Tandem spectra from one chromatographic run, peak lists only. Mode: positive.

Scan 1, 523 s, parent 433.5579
133.0833 [100]
114.0664 [5]

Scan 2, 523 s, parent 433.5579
133.0840 [100]

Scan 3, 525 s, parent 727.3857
669.3845 [100]
709.5010 [22]
667.1837 [20]
668.3223 [17]
610.0375 [15]
599.6099 [14]
646.0113 [13]
651.5248 [13]
671.3762 [12]
702.1021 [12]

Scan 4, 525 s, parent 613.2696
313.1208 [100]
557.2075 [69]
369.1837 [28]
613.2707 [25]
283.1100 [13]
181.0265 [9]
245.0945 [9]
501.1456 [8]
227.0475 [6]
189.0316 [6]

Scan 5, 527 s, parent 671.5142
615.2762 [100]
284.2671 [93]
283.2638 [93]
370.1867 [31]
559.2139 [26]
614.2736 [25]
371.1894 [24]
369.1835 [17]
558.2114 [12]
133.0863 [12]

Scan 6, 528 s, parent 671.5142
654.4966 [100]
615.3116 [67]
653.6011 [26]
283.3292 [22]
284.2916 [19]
614.3638 [19]

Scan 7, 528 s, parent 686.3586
459.3751 [100]
669.6336 [84]
668.5640 [22]
627.4125 [14]
667.8470 [13]
620.0935 [9]
591.6059 [5]
430.9637 [5]
622.8136 [5]
221.2065 [5]

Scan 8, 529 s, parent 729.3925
670.3951 [100]
669.3312 [94]
610.7000 [81]
671.3735 [40]
711.6364 [39]
644.4216 [23]
712.6243 [16]
605.1545 [13]
635.4434 [12]
601.4304 [11]

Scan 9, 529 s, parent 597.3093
283.2640 [100]
284.2673 [46]
133.0866 [16]
103.0391 [4]

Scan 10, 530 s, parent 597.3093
579.4380 [100]
580.3990 [62]
561.3301 [49]
283.2316 [40]
578.7325 [19]
562.4642 [18]
284.2540 [14]
383.1664 [11]
537.2689 [9]
539.3503 [8]

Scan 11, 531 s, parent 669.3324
369.1838 [100]
613.2708 [91]
557.2076 [55]
669.3340 [39]
313.1209 [34]
181.0266 [18]
283.1100 [13]
245.0946 [8]

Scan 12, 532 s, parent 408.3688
391.3692 [100]
209.1503 [36]

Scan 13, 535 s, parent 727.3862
669.4189 [100]
709.3618 [33]
610.4175 [24]
667.3815 [20]
668.4933 [18]
634.9856 [17]
625.0836 [16]
642.1411 [16]
710.5176 [15]
704.6111 [12]

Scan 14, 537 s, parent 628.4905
284.2671 [100]
283.2639 [86]
285.2701 [68]
133.0862 [13]

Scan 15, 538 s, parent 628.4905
611.4796 [100]
610.6516 [13]
284.2499 [12]
283.2789 [12]
285.2400 [8]

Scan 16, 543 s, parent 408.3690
391.3168 [100]
209.1026 [16]
390.4022 [11]

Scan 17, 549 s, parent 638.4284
582.2897 [100]
354.1918 [69]
353.1887 [59]
526.2275 [22]
581.2856 [16]
165.0315 [15]
582.2103 [11]
297.1255 [8]
525.2249 [7]
298.1294 [6]

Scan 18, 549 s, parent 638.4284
582.2524 [100]
581.2827 [14]
354.1674 [5]
353.1707 [4]

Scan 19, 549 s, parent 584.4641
284.2671 [100]
283.2638 [80]
285.2703 [73]
133.0862 [10]

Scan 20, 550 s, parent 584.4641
566.4054 [100]
567.3405 [59]
284.2570 [16]
283.2824 [12]
285.2585 [5]

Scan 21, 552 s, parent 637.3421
353.1887 [100]
637.3447 [97]
581.2871 [88]
525.2255 [23]
581.2162 [13]
165.0316 [13]
297.1259 [12]
241.0633 [8]
525.1596 [8]
393.0879 [6]

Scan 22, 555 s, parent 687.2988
631.2376 [100]
575.1749 [81]
387.1504 [71]
331.0872 [27]
198.9930 [23]
687.3007 [22]
519.1121 [16]
632.2426 [11]
576.1781 [7]
388.1537 [4]

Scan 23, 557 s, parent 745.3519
728.6442 [100]
702.5463 [87]
727.6357 [86]
701.5216 [77]
503.2583 [38]
660.3240 [36]
686.8729 [34]
685.5214 [33]
671.5839 [22]
736.6406 [21]

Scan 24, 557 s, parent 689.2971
633.2348 [100]
577.1714 [88]
389.1469 [67]
632.2399 [29]
333.0840 [28]
576.1771 [26]
200.9894 [24]
689.2984 [19]
388.1530 [19]
521.1088 [18]

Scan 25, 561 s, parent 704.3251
687.3777 [100]
686.7135 [11]
569.1688 [11]
545.2190 [8]
184.0443 [6]
644.3025 [6]
645.4030 [6]

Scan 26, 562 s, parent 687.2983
631.2369 [100]
575.1742 [80]
387.1499 [71]
331.0868 [28]
687.3000 [21]
198.9927 [21]
519.1113 [15]

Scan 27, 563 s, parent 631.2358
575.1740 [100]
331.0867 [95]
631.2368 [28]
387.1498 [26]
519.1112 [24]
198.9927 [12]
239.0473 [4]
275.0241 [4]

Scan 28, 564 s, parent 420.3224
180.9827 [100]
403.2572 [86]
402.2697 [64]
401.2022 [42]
361.0623 [28]
385.2317 [21]
363.4399 [18]
359.2526 [18]
239.2535 [16]
362.6713 [15]

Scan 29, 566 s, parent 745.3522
727.5046 [100]
728.5480 [40]
685.1326 [20]
660.3123 [19]
686.4172 [13]
687.2771 [11]
701.3865 [11]
557.3438 [10]
726.6340 [10]
659.5787 [9]

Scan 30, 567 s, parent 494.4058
477.4151 [100]
476.8139 [17]
283.3351 [14]

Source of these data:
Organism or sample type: Homo sapiens
Mass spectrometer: LTQ Velos ETD
Preparation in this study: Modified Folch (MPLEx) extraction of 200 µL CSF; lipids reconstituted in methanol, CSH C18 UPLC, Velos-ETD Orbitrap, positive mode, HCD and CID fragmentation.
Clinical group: reference population (no known metabolic disease)
Material: cerebrospinal fluid
Method: lipidomics LC-MS/MS positive mode
Dataset: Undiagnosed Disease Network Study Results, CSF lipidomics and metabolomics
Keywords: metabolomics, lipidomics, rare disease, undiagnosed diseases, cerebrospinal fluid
